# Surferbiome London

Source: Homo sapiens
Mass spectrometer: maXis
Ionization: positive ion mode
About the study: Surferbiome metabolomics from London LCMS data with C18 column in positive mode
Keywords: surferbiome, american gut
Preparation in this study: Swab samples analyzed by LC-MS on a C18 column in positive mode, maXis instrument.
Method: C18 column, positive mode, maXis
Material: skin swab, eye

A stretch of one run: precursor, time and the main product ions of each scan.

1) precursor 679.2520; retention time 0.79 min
mz,intensity
153.912,3
163.073,3
175.075,3
203.829,3
243.099,4
248.011,4
283.029,3
320.231,3
337.104,68
337.154,5
338.106,7
338.173,3
339.117,6
343.155,3
344.257,3
347.177,2
360.303,3
365.065,5
365.138,100
366.138,33
366.180,3
368.377,2
427.031,3
476.170,4
476.769,3
487.094,2
583.095,3
659.134,3

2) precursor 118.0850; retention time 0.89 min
mz,intensity
98.506,21
118.085,100

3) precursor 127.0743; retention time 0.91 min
mz,intensity
83.045,25
85.027,19
109.080,32
109.097,22
110.022,22
127.074,100

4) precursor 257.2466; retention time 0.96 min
mz,intensity
95.079,29
99.045,26
101.027,25
105.038,38
109.024,21
125.093,31
129.048,32
135.086,38
149.097,29
163.075,27
164.090,23
173.152,23
177.093,30
179.090,23
209.148,25
213.044,24
215.033,20
221.189,26
223.094,25
231.059,29
234.870,30
239.086,20
239.126,22
239.146,49
240.148,21
247.013,30
248.089,27
257.246,100

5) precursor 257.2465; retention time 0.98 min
mz,intensity
89.056,23
99.045,16
105.030,21
112.090,17
117.094,23
122.101,18
135.116,15
139.108,34
139.164,20
141.088,21
157.058,22
157.127,25
163.076,100
171.053,20
196.097,14
199.092,15
200.171,15
202.996,18
205.080,23
220.212,20
228.059,25
234.005,19
239.108,17
239.148,35
240.132,22
245.962,19
251.101,17
257.249,39

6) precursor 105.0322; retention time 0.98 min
mz,intensity
81.019,26
99.707,26
105.032,100

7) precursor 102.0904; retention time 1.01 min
mz,intensity
81.014,23
88.021,100
91.028,18
97.032,24
102.089,52

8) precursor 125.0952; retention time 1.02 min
mz,intensity
83.046,20
84.056,15
84.957,17
97.064,19
106.944,9
107.088,23
108.042,17
108.090,15
125.094,100

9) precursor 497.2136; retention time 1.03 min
mz,intensity
117.097,6
133.046,18
134.052,6
145.052,7
155.071,6
185.079,10
186.017,7
202.993,7
203.968,7
227.088,6
227.246,6
231.137,6
250.081,7
259.931,6
282.107,6
296.075,6
299.119,7
303.118,6
311.151,6
311.193,7
329.182,9
337.105,100
338.107,19
339.124,6
340.118,6
350.094,6
365.140,8
451.222,6

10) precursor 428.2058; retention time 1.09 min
mz,intensity
105.032,10
106.033,15
114.088,100
115.094,16
116.071,10
118.088,10
143.105,11
149.061,24
150.062,12
157.085,10
160.988,14
163.073,12
174.019,10
219.139,10
223.133,11
225.115,11
227.087,10
242.925,16
261.108,13
265.141,11
285.157,13
298.041,11
300.149,10
311.126,11
321.210,11
326.174,11
366.152,11
412.278,18

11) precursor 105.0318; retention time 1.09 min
mz,intensity
104.089,27
105.032,100
105.071,31
105.338,14
105.530,10

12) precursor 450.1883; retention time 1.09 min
mz,intensity
132.099,13
139.063,17
199.072,9
205.097,11
225.064,9
226.058,10
227.120,15
229.036,9
235.095,13
239.086,16
261.102,10
265.051,10
265.136,10
269.151,11
275.924,10
283.116,10
292.090,9
293.212,8
313.350,15
333.118,9
337.106,100
338.105,20
339.107,27
354.111,9
359.119,13
363.214,10
417.099,11
435.087,8

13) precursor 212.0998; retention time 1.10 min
mz,intensity
82.892,7
93.067,5
95.089,8
105.033,24
106.038,14
107.084,6
123.044,5
125.984,6
128.077,5
133.032,7
138.106,6
147.939,7
148.862,7
148.978,10
149.058,100
149.086,7
150.062,23
151.067,5
153.050,7
157.102,5
165.094,7
170.129,5
175.146,5
179.141,5
183.143,6
195.035,6
195.127,12
212.104,6

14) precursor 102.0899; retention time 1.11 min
mz,intensity
84.955,19
88.021,98
102.094,100

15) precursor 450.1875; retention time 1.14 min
mz,intensity
85.064,14
115.094,13
132.071,12
133.083,13
137.059,11
149.062,12
159.873,10
176.097,11
183.100,10
209.073,9
222.104,12
223.094,13
232.048,19
233.085,12
235.058,13
239.132,14
261.108,12
273.069,9
275.030,12
288.027,16
291.156,13
291.190,10
328.166,11
337.107,100
337.160,12
338.109,38
339.102,11
351.121,13

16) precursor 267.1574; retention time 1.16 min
mz,intensity
101.061,31
105.034,32
121.062,40
123.076,25
132.100,28
134.103,39
135.116,31
157.063,25
166.087,33
176.987,22
179.002,30
183.138,29
189.132,31
196.119,27
198.098,26
202.993,29
208.065,45
209.122,26
217.075,22
223.056,29
231.149,23
232.184,27
243.148,37
249.144,23
249.186,30
251.041,45
263.078,27
267.156,100

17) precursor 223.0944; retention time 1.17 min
mz,intensity
95.083,49
105.032,41
107.057,36
109.063,53
120.082,28
125.058,56
127.073,44
147.082,32
151.072,29
163.038,33
163.073,39
165.092,31
178.086,41
179.119,40
181.059,36
183.100,37
188.118,16
189.093,36
189.158,44
195.126,30
197.047,17
203.067,44
205.080,32
205.137,36
206.080,30
223.096,100

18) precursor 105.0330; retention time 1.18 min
mz,intensity
104.105,27
105.031,100
105.071,30

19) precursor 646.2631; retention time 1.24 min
mz,intensity
105.032,22
106.000,12
140.909,10
149.060,100
150.064,53
163.069,13
225.043,16
264.990,14
279.156,14
304.125,16
315.124,85
316.130,30
332.151,68
337.107,76
345.013,11
345.065,15
366.118,11
403.118,15
419.103,14
420.895,12
465.027,11
476.573,11
485.126,12
493.052,10
531.063,13
549.168,10
644.003,14
644.315,12

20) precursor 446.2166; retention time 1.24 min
mz,intensity
87.098,33
104.063,17
130.118,53
132.099,100
149.056,57
155.073,28
183.132,25
201.777,25
210.992,25
235.086,24
237.151,21
259.040,18
261.111,38
263.968,25
267.162,24
268.154,21
284.972,20
308.897,20
315.111,20
315.238,17
319.062,18
319.090,23
369.128,18
389.133,20
413.126,20
428.375,18
429.161,20
431.152,21

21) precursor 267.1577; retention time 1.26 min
mz,intensity
90.056,39
95.047,34
96.086,29
98.899,37
111.114,34
114.088,37
132.099,31
153.050,37
155.068,34
175.112,40
179.114,35
181.160,31
183.102,41
185.118,41
199.979,36
209.115,69
210.121,31
212.119,34
213.114,34
214.008,43
220.079,37
222.198,31
224.998,38
244.999,33
249.147,37
249.808,30
255.098,28
267.159,100

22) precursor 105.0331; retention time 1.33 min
mz,intensity
103.053,12
105.032,100

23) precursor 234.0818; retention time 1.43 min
mz,intensity
95.047,57
96.938,71
105.030,52
122.061,100
143.107,66
147.043,25
163.978,13
169.083,19
172.019,86
179.111,63
181.086,68
190.130,63
193.049,53
197.117,54
199.095,18
202.028,8
207.026,82
217.105,65
218.102,47
232.293,27
234.082,67

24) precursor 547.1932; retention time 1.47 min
mz,intensity
133.037,4
143.107,5
149.058,4
150.065,5
181.059,4
194.971,4
206.097,4
230.126,4
231.198,4
233.079,13
233.115,4
234.072,4
239.089,4
255.028,4
336.650,4
336.738,4
336.811,4
337.105,100
337.654,4
338.106,24
339.114,13
340.201,5
364.029,4
365.136,7
371.137,5
407.046,5
451.040,6
514.232,4

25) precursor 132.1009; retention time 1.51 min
mz,intensity
86.094,100
97.061,21
113.058,24
113.963,30
118.045,18
132.100,97

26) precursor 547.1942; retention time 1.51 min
mz,intensity
149.061,5
179.104,3
229.114,3
233.078,14
233.130,4
234.078,6
235.095,5
235.129,4
265.145,4
285.100,3
287.168,5
291.065,3
299.099,4
321.934,4
329.049,4
330.822,5
337.104,100
338.110,14
338.875,3
339.122,9
340.362,3
349.158,3
365.141,4
407.052,4
416.012,4
489.189,4
499.264,4
514.182,4

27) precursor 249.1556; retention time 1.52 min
mz,intensity
105.034,12
117.864,22
125.109,21
135.944,34
136.073,100
138.106,17
146.062,23
161.061,37
173.990,22
176.065,29
180.073,30
189.128,39
191.072,27
195.113,22
203.024,22
209.039,28
209.951,44
213.114,32
215.124,25
217.067,28
219.976,17
230.253,6
231.083,24
232.100,21
233.097,7
249.159,31

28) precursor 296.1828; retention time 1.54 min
mz,intensity
95.081,12
97.067,13
101.097,9
105.032,12
111.114,12
123.043,14
136.074,11
149.129,16
153.126,8
164.052,17
167.096,8
171.087,10
181.077,12
182.079,7
183.062,14
183.097,100
184.110,10
194.929,15
203.177,7
211.055,16
219.077,11
220.209,10
233.109,10
239.237,10
251.167,14
257.239,7
267.068,16
278.118,9

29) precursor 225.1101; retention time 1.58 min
mz,intensity
100.045,25
105.031,67
107.049,30
109.099,28
114.089,60
115.979,34
119.086,24
123.083,31
134.094,25
141.956,32
145.021,30
148.113,39
161.129,36
162.097,32
181.120,27
184.961,36
188.104,26
189.041,38
189.090,45
203.058,25
203.092,28
205.986,30
207.077,37
207.136,27
208.137,28
209.073,31
209.156,25
225.111,100

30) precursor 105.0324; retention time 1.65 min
mz,intensity
105.031,100
105.067,29
105.436,5

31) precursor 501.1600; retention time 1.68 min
mz,intensity
149.062,35
167.047,33
183.096,26
227.114,31
233.069,25
261.095,31
291.112,26
295.121,24
298.086,24
299.151,27
312.130,26
320.220,23
328.148,48
332.110,23
337.097,24
338.104,76
339.369,23
354.186,32
355.103,25
387.085,21
387.117,42
401.173,27
427.125,30
442.318,25
465.066,28
485.196,22
498.496,26
501.160,100

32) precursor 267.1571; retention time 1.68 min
mz,intensity
91.051,26
125.053,20
127.163,30
165.125,24
173.094,23
175.140,23
179.002,15
183.008,27
185.117,15
205.031,24
207.052,21
209.078,27
209.188,24
213.076,36
215.027,21
215.109,25
221.961,17
224.099,15
225.165,21
232.142,21
240.148,20
245.105,20
248.108,18
249.111,19
249.135,25
249.146,16
249.153,26
267.155,100

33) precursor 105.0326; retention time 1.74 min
mz,intensity
84.959,24
86.955,22
95.054,21
105.032,100

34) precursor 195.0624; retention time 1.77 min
mz,intensity
91.051,71
98.102,15
99.079,42
114.058,58
133.060,52
135.044,52
135.102,46
135.143,16
136.072,100
137.073,75
144.963,7
167.116,36
172.977,53
176.076,51
177.087,25
178.997,21
191.102,63

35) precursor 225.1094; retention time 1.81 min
mz,intensity
91.052,16
97.028,14
107.084,15
109.063,26
109.099,16
123.113,16
125.051,14
126.140,18
130.082,15
131.050,19
131.088,17
133.100,15
144.000,16
145.083,19
149.101,15
159.971,16
162.089,15
163.106,14
173.102,16
180.113,14
181.862,14
203.103,21
206.114,15
207.097,25
207.138,15
209.113,17
209.151,14
225.108,100

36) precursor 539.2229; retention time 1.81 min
mz,intensity
97.029,5
125.060,5
149.058,7
183.886,4
195.067,6
196.991,4
201.088,5
207.092,5
209.076,6
218.057,7
223.093,10
225.107,18
226.187,5
281.109,5
290.949,5
291.149,5
293.116,4
311.112,7
324.152,4
337.105,100
337.155,7
338.108,26
338.187,5
339.108,10
341.107,4
356.081,5
365.131,8
366.148,5

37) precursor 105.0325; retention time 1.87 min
mz,intensity
103.773,16
104.717,30
105.032,100
105.489,9

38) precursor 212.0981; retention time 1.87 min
mz,intensity
83.044,5
87.100,5
95.083,6
99.045,10
105.033,41
106.037,6
110.141,4
119.084,6
121.064,5
122.092,6
123.045,4
125.053,4
133.062,5
137.091,5
149.029,6
149.060,100
149.098,5
150.065,16
151.079,5
166.054,5
167.073,8
167.101,5
170.113,9
171.102,5
193.118,5
195.100,5
195.126,6
196.099,6

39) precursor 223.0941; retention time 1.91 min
mz,intensity
93.065,22
105.071,21
110.060,24
123.041,22
128.108,23
137.026,27
141.961,15
149.092,24
154.058,21
159.963,13
162.054,16
167.026,17
178.086,17
182.090,22
183.135,21
187.099,21
187.127,25
189.095,22
196.061,15
205.086,26
205.114,16
206.086,23
207.060,17
207.092,18
207.155,24
209.024,18
217.070,26
223.096,100

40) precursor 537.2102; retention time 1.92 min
mz,intensity
123.045,4
164.070,5
168.009,4
184.013,5
186.082,5
190.108,4
198.059,4
217.125,4
223.096,10
225.110,17
226.109,5
234.109,5
251.107,5
260.713,5
265.181,4
291.088,5
293.243,5
299.147,5
307.121,4
308.094,4
337.104,100
337.170,4
338.111,24
365.134,8
393.195,5
463.683,4
502.231,4
516.226,4

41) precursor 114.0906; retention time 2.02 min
mz,intensity
79.052,6
95.083,7
96.078,7
97.063,7
109.874,5
114.091,100

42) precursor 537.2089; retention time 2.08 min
mz,intensity
99.083,6
101.021,6
178.062,7
185.080,6
195.132,6
207.089,6
221.012,7
224.060,6
225.107,16
226.037,6
253.137,7
259.130,6
275.139,6
278.104,6
299.150,7
299.182,6
325.162,6
337.105,100
337.146,9
338.107,23
347.147,6
351.185,6
365.134,7
399.161,6
491.125,7
518.240,8
522.305,7
526.990,8

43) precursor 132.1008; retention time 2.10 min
mz,intensity
86.096,94
108.862,9
113.962,15
128.922,16
132.102,100

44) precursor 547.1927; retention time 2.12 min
mz,intensity
86.027,7
97.026,6
158.008,6
162.857,7
163.072,12
183.111,6
197.128,7
222.759,6
233.077,14
235.092,6
236.081,7
278.094,6
283.155,8
285.166,8
299.171,6
303.170,6
307.147,6
314.167,6
336.132,6
337.104,100
338.108,35
347.206,6
349.079,6
353.124,6
373.146,7
387.715,6
393.057,6
526.995,7

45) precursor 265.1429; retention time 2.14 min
mz,intensity
105.028,34
119.084,41
131.057,34
138.052,38
139.035,32
143.117,40
144.103,33
145.103,31
151.077,43
159.072,32
161.112,42
171.115,33
172.086,37
175.117,35
178.120,37
183.143,37
185.077,34
187.118,34
189.093,36
196.085,35
201.130,61
203.106,51
204.150,34
217.078,35
217.121,46
239.151,35
247.131,57
265.145,100

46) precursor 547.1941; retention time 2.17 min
mz,intensity
163.075,14
172.985,7
184.059,6
187.093,10
189.109,5
215.141,6
225.118,5
230.144,6
233.078,9
241.073,5
251.129,6
259.066,6
272.186,5
282.952,8
283.076,6
291.034,6
299.144,7
306.136,5
309.110,6
313.167,6
314.170,7
325.164,6
337.103,100
338.107,44
339.108,9
363.183,7
365.132,11
439.130,7

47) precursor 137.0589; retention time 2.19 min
mz,intensity
87.050,1
91.115,9
96.961,8
98.972,5
104.863,9
110.104,9
119.054,5
121.060,10
122.034,7
137.059,100

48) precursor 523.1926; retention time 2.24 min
mz,intensity
115.039,5
154.060,5
167.067,5
167.106,5
175.127,5
185.082,14
195.104,10
199.065,5
207.097,5
209.077,16
223.094,5
239.046,5
251.128,6
265.142,7
267.169,5
275.175,6
281.103,5
283.116,7
284.150,5
290.082,5
294.183,5
317.165,4
337.105,100
338.106,23
365.145,5
416.182,5
429.136,5
518.880,5

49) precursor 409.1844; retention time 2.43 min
mz,intensity
117.069,8
118.086,8
121.042,8
123.091,8
148.058,10
166.092,8
179.069,9
188.069,8
193.116,10
202.158,8
205.128,8
209.080,9
211.135,8
212.140,10
222.089,9
225.112,8
226.040,10
230.147,9
232.084,10
233.079,8
235.098,13
261.101,8
265.255,9
327.122,10
355.186,10
393.254,9
407.188,16
409.187,100

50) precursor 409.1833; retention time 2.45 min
mz,intensity
101.059,8
106.027,8
121.098,9
133.045,8
133.098,8
180.140,9
181.051,8
184.102,7
187.094,14
197.134,8
200.058,9
206.072,9
207.066,9
209.081,15
210.086,8
221.083,9
221.160,8
223.097,12
244.126,8
250.076,8
250.147,9
299.092,8
317.930,8
321.125,8
349.065,8
354.137,8
407.180,8
409.183,100

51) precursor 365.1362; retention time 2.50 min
mz,intensity
129.044,7
149.053,5
151.079,7
154.095,6
167.036,5
169.044,6
169.124,7
183.068,7
187.104,8
195.121,7
198.089,5
200.080,6
203.062,6
211.078,6
221.078,6
246.108,5
258.050,5
269.105,7
270.140,6
273.072,5
275.086,7
284.067,5
287.117,6
299.061,6
302.146,7
310.170,6
355.673,7
365.139,100
